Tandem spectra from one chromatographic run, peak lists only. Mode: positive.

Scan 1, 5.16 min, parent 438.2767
tall, >40%	85.027; 123.042; 438.276
medium, 10-40%	60.080; 277.174
short, <10%	57.033; 84.079; 163.072; 209.125; 379.205

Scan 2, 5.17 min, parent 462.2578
tall, >40%	126.020; 337.247; 462.256
medium, 10-40%	67.053; 81.068; 95.084; 105.068; 107.083; 159.114; 199.144

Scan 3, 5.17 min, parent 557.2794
tall, >40%	85.027; 557.277
medium, 10-40%	60.080; 67.053; 79.053; 91.052; 119.083; 126.020; 144.099; 432.267

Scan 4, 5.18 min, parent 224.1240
tall, >40%	93.068; 224.124
medium, 10-40%	58.064; 79.053; 91.052; 121.062; 165.051
short, <10%	60.080; 95.047; 119.047

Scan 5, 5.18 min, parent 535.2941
tall, >40%	85.027; 535.294
medium, 10-40%	60.080; 67.053; 81.068; 93.068; 95.084; 121.099; 126.019; 410.283

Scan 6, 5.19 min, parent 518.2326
tall, >40%	85.027; 123.042; 438.276
medium, 10-40%	60.080; 86.095; 184.069; 277.175
short, <10%	67.053; 93.068; 163.072

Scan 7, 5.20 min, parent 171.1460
tall, >40%	72.043; 89.069; 171.146
medium, 10-40%	55.053; 83.084
short, <10%	51.997; 162.213

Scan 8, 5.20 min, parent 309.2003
tall, >40%	144.078
medium, 10-40%	79.053; 81.068; 107.047; 263.076
short, <10%	93.068; 95.084; 107.084; 161.104; 291.189

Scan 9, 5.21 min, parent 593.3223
tall, >40%	343.158; 344.166; 593.322
medium, 10-40%	136.073; 164.067; 211.119; 225.135; 285.154; 468.238
short, <10%	271.138

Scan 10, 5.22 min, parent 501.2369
tall, >40%	97.027; 98.982; 115.037
medium, 10-40%	55.017; 81.068; 95.084; 110.069; 133.047; 231.021; 253.211

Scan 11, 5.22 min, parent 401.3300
tall, >40%	72.079; 401.329
medium, 10-40%	67.053; 95.084; 383.321
short, <10%	55.053; 69.069; 81.068; 109.099; 366.292

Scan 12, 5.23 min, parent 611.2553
tall, >40%	126.019; 180.098; 303.165; 335.230; 478.252; 514.274
medium, 10-40%	208.059; 353.239; 460.244; 496.261

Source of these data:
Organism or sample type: Mus musculus
Mass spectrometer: Q Exactive
Strain: C57BL/6J
Material: feces
Method: Q Exactive
Study: Hyperglycemic Gut Antibiotic Resilience
MassIVE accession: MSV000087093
